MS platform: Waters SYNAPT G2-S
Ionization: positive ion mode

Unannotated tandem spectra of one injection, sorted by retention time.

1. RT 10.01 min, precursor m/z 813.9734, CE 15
- ABUNDANT, above 30% of base peak: 70.066 / 155.082 / 159.096 / 180.906 / 234.127 / 240.133 / 500.213 / 508.564 / 510.389 / 566.304 / 582.333 / 607.017 / 607.450 / 626.330 / 669.335 / 673.364 / 677.979 / 689.391 / 701.866 / 704.326 / 737.168 / 748.555 / 750.040 / 751.625 / 753.718 / 753.736 / 763.121 / 766.133 / 769.798 / 771.772 / 780.405 / 785.187 / 791.950 / 792.746 / 793.894 / 807.270

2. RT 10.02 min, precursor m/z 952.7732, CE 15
- ABUNDANT, above 30% of base peak: 130.105 / 136.076 / 226.804 / 690.859 / 712.689 / 733.641 / 755.496 / 799.523 / 818.270 / 830.817 / 836.033 / 844.197 / 846.565 / 854.624 / 856.644 / 870.663 / 877.700 / 883.372 / 883.807 / 890.046 / 895.853 / 898.079 / 900.917 / 908.491 / 911.733 / 931.617 / 931.645 / 934.693 / 949.600 / 951.015
- LESS ABUNDANT, 5-30%: 73.031 / 442.991 / 758.764 / 825.107 / 836.455 / 840.503

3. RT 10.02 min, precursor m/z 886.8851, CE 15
- ABUNDANT, above 30% of base peak: 110.069 / 345.866 / 431.155 / 581.250 / 621.949 / 637.359 / 683.853 / 709.373 / 768.900 / 770.417 / 773.556 / 777.396 / 780.286 / 784.172 / 787.793 / 801.690 / 804.403 / 816.612 / 817.236 / 818.255 / 818.830 / 824.211 / 828.729 / 834.541 / 836.948 / 840.923 / 843.944 / 851.472 / 855.020 / 855.271 / 856.337 / 864.177 / 869.702 / 880.574 / 881.663 / 881.766

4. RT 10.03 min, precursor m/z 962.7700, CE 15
- ABUNDANT, above 30% of base peak: 641.057 / 725.059 / 747.244 / 793.746 / 823.446 / 825.617 / 828.993 / 833.631 / 846.020 / 849.378 / 853.806 / 860.301 / 866.464 / 869.444 / 886.642 / 889.575 / 891.763 / 895.101 / 897.792 / 905.004 / 913.995 / 917.043 / 941.470 / 946.546 / 953.753 / 960.910 / 960.996
- LESS ABUNDANT, 5-30%: 176.119 / 511.742 / 625.828 / 680.726 / 694.278 / 811.743 / 839.092 / 914.494 / 934.463

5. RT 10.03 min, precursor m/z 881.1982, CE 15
- ABUNDANT, above 30% of base peak: 120.080 / 205.106 / 209.095 / 227.104 / 251.134 / 300.092 / 325.188 / 405.134 / 434.201 / 502.734 / 636.052 / 642.645 / 650.634 / 678.799 / 714.351 / 727.371 / 744.694 / 750.911 / 767.366 / 782.646 / 787.823 / 808.587 / 810.401 / 842.373 / 843.627 / 867.127 / 871.840 / 873.459 / 878.273
- LESS ABUNDANT, 5-30%: 86.096 / 417.216 / 453.185 / 506.392 / 629.138 / 705.418 / 803.445

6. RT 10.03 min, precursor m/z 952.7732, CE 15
- ABUNDANT, above 30% of base peak: 277.888 / 722.033 / 935.208
- LESS ABUNDANT, 5-30%: 129.104 / 197.132 / 680.617 / 696.388 / 698.898 / 699.059 / 718.550 / 727.167 / 736.747 / 749.181 / 774.471 / 782.409 / 787.710 / 792.052 / 796.889 / 843.112 / 843.809 / 846.862 / 866.113 / 874.114 / 874.359 / 884.351 / 887.080 / 892.124 / 923.729 / 924.790 / 926.590 / 927.371 / 936.981 / 939.926 / 942.005 / 948.151 / 951.103

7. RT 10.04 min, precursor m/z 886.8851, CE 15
- ABUNDANT, above 30% of base peak: 83.063 / 129.103 / 129.107 / 136.073 / 183.106 / 239.113 / 495.223 / 558.323 / 578.485 / 608.164 / 663.349 / 665.016 / 697.859 / 702.701 / 705.879 / 722.142 / 723.018 / 747.428 / 752.613 / 753.654 / 783.178 / 786.710 / 795.758 / 818.790 / 821.295 / 821.897 / 822.693 / 835.016 / 835.043 / 841.141 / 841.449 / 847.203 / 852.764 / 870.461 / 873.475 / 877.561

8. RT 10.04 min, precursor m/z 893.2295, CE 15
- ABUNDANT, above 30% of base peak: 448.151 / 482.290 / 600.297 / 628.008 / 655.025 / 659.695 / 681.182 / 681.200 / 718.435 / 731.394 / 734.065 / 744.265 / 747.098 / 771.086 / 774.912 / 781.587 / 787.515 / 798.913 / 801.059 / 801.224 / 805.355 / 805.774 / 815.643 / 824.796 / 841.530 / 843.638 / 845.782 / 851.496 / 853.711 / 856.561 / 857.475 / 864.068 / 866.456 / 876.894 / 886.564 / 888.140

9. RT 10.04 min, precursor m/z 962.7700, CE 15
- ABUNDANT, above 30% of base peak: 84.080 / 129.100 / 169.139 / 311.135 / 355.169 / 398.226 / 546.794 / 695.667 / 700.680 / 718.379 / 721.106 / 726.859 / 763.419 / 775.250 / 793.213 / 803.456 / 817.208 / 818.918 / 822.411 / 859.461 / 869.441 / 870.070 / 871.885 / 876.689 / 912.958 / 914.096 / 921.896 / 925.625 / 929.267 / 931.983 / 939.524 / 955.017
- LESS ABUNDANT, 5-30%: 464.749 / 616.300 / 850.497 / 925.533

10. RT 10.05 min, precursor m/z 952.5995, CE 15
- ABUNDANT, above 30% of base peak: 94.127 / 189.887 / 442.970 / 792.955 / 793.017 / 800.683 / 809.690 / 824.439 / 840.482 / 854.503 / 864.188 / 879.997 / 886.057 / 893.710 / 902.965 / 906.183 / 907.847 / 917.169 / 923.194 / 927.601 / 931.404 / 935.912 / 939.614 / 946.471 / 949.442
- LESS ABUNDANT, 5-30%: 129.104 / 233.250 / 744.719 / 758.349 / 877.090 / 886.766 / 889.228 / 892.163 / 892.306 / 893.058 / 946.424

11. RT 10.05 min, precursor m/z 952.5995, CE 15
- ABUNDANT, above 30% of base peak: 129.101 / 219.249 / 664.281 / 670.849 / 715.574 / 723.090 / 774.476 / 825.005 / 825.453 / 829.667 / 836.189 / 846.776 / 857.074 / 859.273 / 869.111 / 885.478 / 893.992 / 913.197 / 917.510 / 920.684 / 925.423 / 926.784 / 926.949 / 933.765 / 936.927 / 939.270 / 941.537 / 942.004 / 945.933 / 946.464 / 950.603
- LESS ABUNDANT, 5-30%: 275.866 / 582.966 / 821.098 / 890.791 / 904.639

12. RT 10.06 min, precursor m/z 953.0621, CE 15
- ABUNDANT, above 30% of base peak: 62.905 / 73.950 / 764.156 / 810.381 / 833.707 / 840.077 / 842.915 / 843.920 / 855.823 / 858.470 / 858.705 / 859.231 / 861.738 / 864.717 / 864.798 / 870.934 / 888.792 / 890.753 / 890.822 / 891.808 / 895.407 / 900.867 / 909.810 / 917.396 / 917.494 / 922.213 / 922.280 / 924.451 / 927.750 / 928.529 / 930.610 / 934.004 / 939.109 / 947.211 / 949.106 / 951.224

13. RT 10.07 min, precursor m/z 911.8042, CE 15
- ABUNDANT, above 30% of base peak: 494.530 / 531.064 / 556.160 / 648.693 / 671.687 / 764.375 / 771.816 / 804.971 / 855.135 / 897.046 / 908.664
- LESS ABUNDANT, 5-30%: 239.093 / 253.085 / 462.271 / 615.322 / 663.005 / 704.708 / 726.794 / 746.397 / 751.356 / 775.828 / 793.635 / 800.795 / 825.017 / 834.417 / 850.435 / 862.753 / 871.073 / 881.185 / 887.241 / 889.466 / 896.251 / 898.477 / 901.453 / 903.795 / 910.262

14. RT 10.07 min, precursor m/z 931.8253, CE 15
- ABUNDANT, above 30% of base peak: 222.125 / 243.906 / 586.023 / 615.325 / 746.574 / 769.136 / 813.167 / 843.162
- LESS ABUNDANT, 5-30%: 120.081 / 157.186 / 478.225 / 611.356 / 637.311 / 682.874 / 696.781 / 712.739 / 763.353 / 777.393 / 777.742 / 796.811 / 821.401 / 824.307 / 834.097 / 840.327 / 842.039 / 858.915 / 870.357 / 873.081 / 880.742 / 885.263 / 888.465 / 889.654 / 890.358 / 893.816 / 894.978 / 908.519

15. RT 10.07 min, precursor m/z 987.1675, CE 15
- ABUNDANT, above 30% of base peak: 74.886 / 883.001
- LESS ABUNDANT, 5-30%: 105.980 / 129.103 / 212.099 / 539.230 / 563.324 / 583.083 / 750.003 / 751.922 / 766.093 / 771.933 / 792.149 / 813.163 / 824.817 / 832.159 / 842.634 / 860.056 / 880.504 / 893.574 / 895.784 / 904.695 / 911.287 / 911.558 / 911.682 / 922.459 / 924.779 / 929.315 / 935.950 / 938.699 / 960.405 / 964.441 / 966.899 / 968.021 / 974.914 / 985.491

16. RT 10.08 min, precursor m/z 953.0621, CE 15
- ABUNDANT, above 30% of base peak: 102.135 / 120.082 / 199.073 / 324.663 / 547.188 / 627.649 / 632.887 / 647.373 / 684.375 / 691.856 / 744.440 / 754.299 / 774.658 / 785.064 / 787.716 / 819.244 / 827.019 / 832.930 / 844.499 / 871.668 / 890.206 / 896.248 / 898.959 / 909.814 / 912.080 / 912.116 / 919.394 / 925.965 / 927.166 / 934.779 / 937.040 / 937.733 / 941.333 / 944.458 / 946.564 / 947.550

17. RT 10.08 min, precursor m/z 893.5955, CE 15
- ABUNDANT, above 30% of base peak: 120.080 / 323.133 / 455.195 / 558.152 / 631.414 / 645.335 / 672.609 / 676.864 / 700.847 / 729.672 / 732.254 / 745.890 / 751.689 / 768.276 / 773.349 / 787.433 / 791.720 / 792.868 / 810.826 / 816.570 / 819.954 / 826.685 / 831.730 / 832.836 / 833.620 / 836.426 / 852.727 / 858.165 / 877.907 / 882.034 / 882.534 / 882.703 / 884.322 / 885.705 / 885.829 / 889.531

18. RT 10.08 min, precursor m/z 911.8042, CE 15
- ABUNDANT, above 30% of base peak: 252.047 / 457.203 / 465.256 / 490.595 / 591.259 / 667.168 / 668.345 / 683.094 / 711.223 / 714.877 / 734.716 / 752.548 / 753.398 / 764.900 / 779.195 / 803.916 / 809.081 / 817.664 / 819.156 / 834.195 / 845.651 / 854.143 / 855.098 / 856.158 / 863.965 / 864.781 / 868.454 / 869.958 / 884.451 / 887.653 / 895.501
- LESS ABUNDANT, 5-30%: 138.059 / 415.208 / 548.323 / 754.712 / 808.392

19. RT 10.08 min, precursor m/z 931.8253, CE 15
- ABUNDANT, above 30% of base peak: 384.236 / 638.646 / 647.758 / 704.034 / 734.774 / 844.463 / 871.421 / 910.592
- LESS ABUNDANT, 5-30%: 120.081 / 143.049 / 169.138 / 345.670 / 409.228 / 463.090 / 536.284 / 539.778 / 565.662 / 578.259 / 619.759 / 623.367 / 669.041 / 720.618 / 747.071 / 786.806 / 818.112 / 827.628 / 831.339 / 851.471 / 858.449 / 875.418 / 878.959 / 879.019 / 891.257 / 907.002 / 917.500 / 920.748

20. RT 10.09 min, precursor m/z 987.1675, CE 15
- ABUNDANT, above 30% of base peak: 110.075 / 129.105 / 428.222 / 581.139 / 613.753 / 699.607 / 707.661 / 739.806 / 763.914 / 789.773 / 791.936 / 802.204 / 848.475 / 852.645 / 853.719 / 861.577 / 862.270 / 931.739 / 953.120 / 965.951 / 978.293 / 978.987 / 979.186
- LESS ABUNDANT, 5-30%: 84.081 / 645.849 / 716.876 / 766.885 / 787.356 / 849.962 / 884.946 / 886.884 / 904.005 / 910.483 / 940.524 / 962.065 / 980.752

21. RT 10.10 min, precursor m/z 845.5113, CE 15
- ABUNDANT, above 30% of base peak: 83.043 / 769.344 / 779.976 / 793.795 / 829.424 / 835.911
- LESS ABUNDANT, 5-30%: 131.176 / 184.147 / 332.278 / 346.203 / 474.958 / 510.939 / 540.663 / 638.303 / 651.200 / 666.662 / 724.587 / 778.156 / 781.561 / 782.346 / 784.867 / 789.282 / 793.986 / 795.707 / 807.665 / 808.380 / 811.423 / 818.677 / 820.501 / 824.403 / 825.711 / 827.144 / 838.225 / 841.063 / 841.697 / 843.143

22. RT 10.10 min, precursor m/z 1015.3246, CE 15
- ABUNDANT, above 30% of base peak: 718.734 / 879.137 / 904.636 / 912.073 / 957.378 / 957.749 / 987.952 / 989.492
- LESS ABUNDANT, 5-30%: 101.072 / 110.094 / 479.899 / 704.631 / 710.846 / 711.794 / 749.131 / 794.968 / 799.369 / 819.728 / 826.799 / 835.368 / 843.447 / 849.312 / 853.495 / 858.979 / 894.461 / 896.390 / 898.762 / 909.385 / 947.722 / 959.841 / 963.507 / 965.405 / 970.444 / 986.284 / 995.303 / 1009.961

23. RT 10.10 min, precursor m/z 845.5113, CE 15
- ABUNDANT, above 30% of base peak: 129.104 / 152.090 / 624.753 / 674.612 / 705.260 / 725.784 / 792.392 / 808.114
- LESS ABUNDANT, 5-30%: 86.098 / 194.188 / 249.127 / 285.077 / 307.253 / 463.273 / 530.039 / 556.341 / 568.060 / 574.305 / 582.310 / 646.385 / 675.496 / 718.038 / 720.375 / 732.884 / 748.146 / 769.228 / 772.426 / 772.677 / 777.055 / 786.237 / 786.599 / 794.419 / 805.442 / 821.979 / 834.421 / 840.430

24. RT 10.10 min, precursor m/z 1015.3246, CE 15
- ABUNDANT, above 30% of base peak: 509.587 / 704.590 / 728.064 / 754.096 / 764.726 / 784.306 / 787.038 / 846.122 / 885.975 / 903.160 / 905.468 / 911.571 / 913.037 / 954.970 / 965.541 / 971.118 / 973.355 / 990.258 / 992.071 / 1001.301 / 1002.603 / 1010.894 / 1012.531 / 1013.165
- LESS ABUNDANT, 5-30%: 120.082 / 303.795 / 386.209 / 428.196 / 531.258 / 572.821 / 636.350 / 700.423 / 849.320 / 934.690 / 952.507 / 957.036

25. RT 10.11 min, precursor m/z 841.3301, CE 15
- ABUNDANT, above 30% of base peak: 63.029 / 79.082 / 81.051 / 104.123 / 172.139 / 450.385 / 542.066 / 704.637 / 707.763 / 751.726 / 801.827 / 804.922 / 814.904 / 821.490 / 822.449 / 835.232 / 835.627 / 838.465 / 838.719 / 839.773
- LESS ABUNDANT, 5-30%: 50.985 / 52.955 / 77.017 / 86.097 / 89.865 / 136.078 / 167.971 / 291.051 / 421.178 / 650.336 / 769.928 / 779.210 / 798.698 / 808.096 / 829.125 / 831.764

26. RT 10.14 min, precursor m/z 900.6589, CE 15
- ABUNDANT, above 30% of base peak: 174.859 / 807.698 / 832.660 / 875.050 / 876.935 / 879.802 / 887.228 / 889.569 / 894.038
- LESS ABUNDANT, 5-30%: 83.905 / 94.990 / 159.191 / 186.064 / 297.249 / 352.388 / 702.354 / 757.970 / 779.037 / 792.252 / 792.312 / 821.977 / 824.023 / 841.385 / 841.498 / 862.681 / 863.651 / 864.610 / 865.482 / 867.978 / 870.847 / 871.466 / 873.461 / 876.739 / 881.136 / 895.145 / 898.357

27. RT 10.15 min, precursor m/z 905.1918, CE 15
- ABUNDANT, above 30% of base peak: 295.137 / 472.340 / 603.311 / 724.483 / 748.140 / 757.055 / 762.535 / 765.991 / 773.659 / 804.193 / 809.686 / 809.926 / 830.063 / 838.305 / 838.577 / 857.488 / 858.917 / 876.318 / 876.771 / 885.389 / 890.052 / 902.428
- LESS ABUNDANT, 5-30%: 173.132 / 641.859 / 680.742 / 686.025 / 699.226 / 740.769 / 759.355 / 774.413 / 797.216 / 812.445 / 820.413 / 841.396 / 859.836 / 895.429

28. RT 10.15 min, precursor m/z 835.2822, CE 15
- ABUNDANT, above 30% of base peak: 194.087 / 206.000 / 702.837 / 714.392 / 752.654 / 793.510
- LESS ABUNDANT, 5-30%: 152.091 / 224.141 / 329.219 / 342.203 / 404.030 / 410.153 / 585.960 / 594.346 / 625.346 / 640.826 / 642.607 / 648.383 / 697.061 / 710.888 / 711.097 / 722.166 / 737.821 / 751.874 / 760.078 / 766.375 / 781.668 / 793.895 / 798.970 / 807.213 / 811.909 / 814.688 / 821.114 / 822.418 / 824.751 / 832.988

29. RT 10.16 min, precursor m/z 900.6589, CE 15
- ABUNDANT, above 30% of base peak: 319.755 / 319.876 / 498.997 / 584.274 / 682.513 / 734.168 / 802.032 / 813.400 / 845.238 / 849.799 / 871.395 / 880.596 / 889.039
- LESS ABUNDANT, 5-30%: 86.096 / 129.103 / 194.132 / 469.728 / 594.855 / 615.306 / 616.076 / 627.791 / 650.327 / 666.036 / 683.642 / 690.203 / 718.841 / 732.875 / 742.927 / 805.436 / 805.487 / 832.378 / 832.657 / 835.389 / 847.658 / 857.659 / 891.199

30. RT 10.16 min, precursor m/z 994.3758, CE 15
- ABUNDANT, above 30% of base peak: 129.103 / 225.957 / 671.239 / 679.625 / 701.099 / 709.135 / 723.999 / 762.707 / 766.599 / 768.140 / 794.282 / 795.230 / 798.414 / 807.580 / 812.700 / 851.108 / 852.761 / 853.700 / 872.130 / 873.269 / 873.873 / 874.057 / 898.106 / 911.203 / 915.608 / 925.418 / 927.843 / 934.807 / 938.873 / 944.112 / 947.453 / 962.366 / 972.471 / 974.684 / 978.036 / 990.983

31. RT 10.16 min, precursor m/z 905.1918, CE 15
- ABUNDANT, above 30% of base peak: 129.102 / 595.291 / 709.961 / 756.902 / 777.413 / 803.464 / 804.292 / 812.401 / 818.654 / 839.444 / 850.632 / 856.421 / 875.435 / 875.876 / 891.279 / 895.234 / 895.652 / 902.112
- LESS ABUNDANT, 5-30%: 119.074 / 120.079 / 185.096 / 231.120 / 323.244 / 345.716 / 449.029 / 456.211 / 497.231 / 677.319 / 710.454 / 762.381 / 782.365 / 783.649 / 793.161 / 811.993 / 816.844 / 843.436

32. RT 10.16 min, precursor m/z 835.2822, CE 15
- ABUNDANT, above 30% of base peak: 86.097 / 104.056 / 110.073 / 136.074 / 214.126 / 252.129 / 261.137 / 341.312 / 374.161 / 397.180 / 404.926 / 489.243 / 499.252 / 501.250 / 549.429 / 551.259 / 603.840 / 610.472 / 638.353 / 659.837 / 675.792 / 676.203 / 685.072 / 705.681 / 718.367 / 751.455 / 753.259 / 755.665 / 759.728 / 763.004 / 786.382 / 793.318 / 821.176 / 827.674 / 831.569 / 833.739

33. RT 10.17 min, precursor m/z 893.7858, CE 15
- ABUNDANT, above 30% of base peak: 64.905 / 123.850 / 756.026 / 772.330 / 802.226 / 836.050 / 840.352 / 849.380 / 863.597 / 869.922 / 872.927 / 875.890 / 878.263 / 892.137
- LESS ABUNDANT, 5-30%: 68.997 / 105.018 / 153.819 / 238.900 / 760.258 / 764.565 / 778.658 / 784.542 / 815.973 / 816.646 / 834.821 / 842.372 / 842.679 / 850.389 / 861.845 / 872.377 / 878.673 / 879.154 / 882.453 / 883.118 / 883.488 / 888.168

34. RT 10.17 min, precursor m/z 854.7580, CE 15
- ABUNDANT, above 30% of base peak: 584.267 / 751.373 / 757.879 / 768.621 / 769.118 / 789.270 / 800.441 / 800.966 / 814.015 / 815.606 / 825.953 / 827.218 / 827.584 / 846.955 / 849.129 / 852.234
- LESS ABUNDANT, 5-30%: 138.127 / 290.127 / 307.097 / 308.148 / 452.694 / 474.707 / 494.244 / 602.507 / 632.894 / 705.534 / 715.722 / 729.350 / 742.670 / 744.021 / 744.330 / 750.407 / 756.292 / 773.744 / 816.255 / 842.521

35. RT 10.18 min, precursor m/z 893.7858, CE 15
- ABUNDANT, above 30% of base peak: 86.098 / 120.083 / 136.077 / 170.065 / 422.718 / 553.305 / 627.362 / 647.710 / 699.395 / 722.617 / 734.968 / 737.100 / 749.787 / 761.117 / 767.231 / 768.717 / 783.717 / 786.380 / 789.048 / 801.458 / 811.420 / 811.794 / 819.813 / 820.682 / 824.987 / 845.195 / 846.033 / 846.267 / 848.533 / 862.980 / 873.429 / 876.059 / 882.876 / 884.268 / 889.949 / 892.120

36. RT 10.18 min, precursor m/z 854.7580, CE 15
- ABUNDANT, above 30% of base peak: 192.786 / 254.161 / 323.136 / 670.867 / 693.357 / 777.431 / 789.048 / 811.194 / 826.200 / 850.750
- LESS ABUNDANT, 5-30%: 115.089 / 141.066 / 143.119 / 185.136 / 200.811 / 279.203 / 284.123 / 382.693 / 395.257 / 396.120 / 483.189 / 546.290 / 555.805 / 557.310 / 617.323 / 669.362 / 669.833 / 709.700 / 717.422 / 738.736 / 750.771 / 763.154 / 766.384 / 778.371 / 789.122 / 852.252

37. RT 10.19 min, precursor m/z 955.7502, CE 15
- ABUNDANT, above 30% of base peak: 797.086 / 819.399 / 835.988 / 855.915 / 870.920 / 885.653 / 885.719 / 909.343 / 909.711 / 930.002 / 934.065 / 935.217 / 942.624 / 942.931 / 948.961
- LESS ABUNDANT, 5-30%: 69.998 / 90.082 / 109.950 / 173.975 / 548.174 / 764.361 / 826.309 / 847.504 / 850.209 / 850.235 / 850.258 / 865.598 / 875.574 / 888.107 / 929.376 / 930.033 / 934.152 / 944.492 / 947.187 / 952.089 / 953.046

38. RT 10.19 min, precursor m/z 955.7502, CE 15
- ABUNDANT, above 30% of base peak: 265.860 / 346.171 / 346.359 / 457.692 / 521.570 / 600.339 / 670.213 / 707.618 / 735.401 / 766.139 / 770.826 / 779.116 / 780.753 / 824.423 / 853.714 / 866.782 / 871.193 / 878.150 / 893.946 / 900.936 / 903.630 / 915.202 / 921.769 / 929.204 / 930.790 / 936.144 / 937.158 / 941.750 / 944.152 / 944.538 / 944.674 / 947.236 / 947.506 / 952.737 / 953.259 / 953.345

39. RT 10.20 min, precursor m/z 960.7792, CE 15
- ABUNDANT, above 30% of base peak: 104.948 / 134.167 / 814.527 / 854.043 / 858.464 / 868.570 / 870.467 / 873.127 / 875.310 / 879.018 / 882.709 / 889.517 / 901.569 / 903.265 / 909.098 / 910.324 / 914.909 / 920.453 / 922.540 / 933.682 / 938.172 / 939.002 / 945.846 / 953.302 / 958.223 / 958.508 / 959.228
- LESS ABUNDANT, 5-30%: 132.106 / 826.679 / 830.416 / 894.731 / 919.619 / 935.716 / 952.911 / 957.563 / 957.828

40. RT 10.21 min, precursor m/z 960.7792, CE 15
- ABUNDANT, above 30% of base peak: 234.079 / 637.349 / 784.389 / 789.570 / 798.795 / 897.986 / 958.031
- LESS ABUNDANT, 5-30%: 187.148 / 223.109 / 473.894 / 516.284 / 530.589 / 606.877 / 624.176 / 628.364 / 687.681 / 723.094 / 761.092 / 762.061 / 773.094 / 782.033 / 834.119 / 835.752 / 837.663 / 848.451 / 849.424 / 855.152 / 875.565 / 898.802 / 903.256 / 906.583 / 917.659 / 921.782 / 932.056 / 939.106 / 958.823
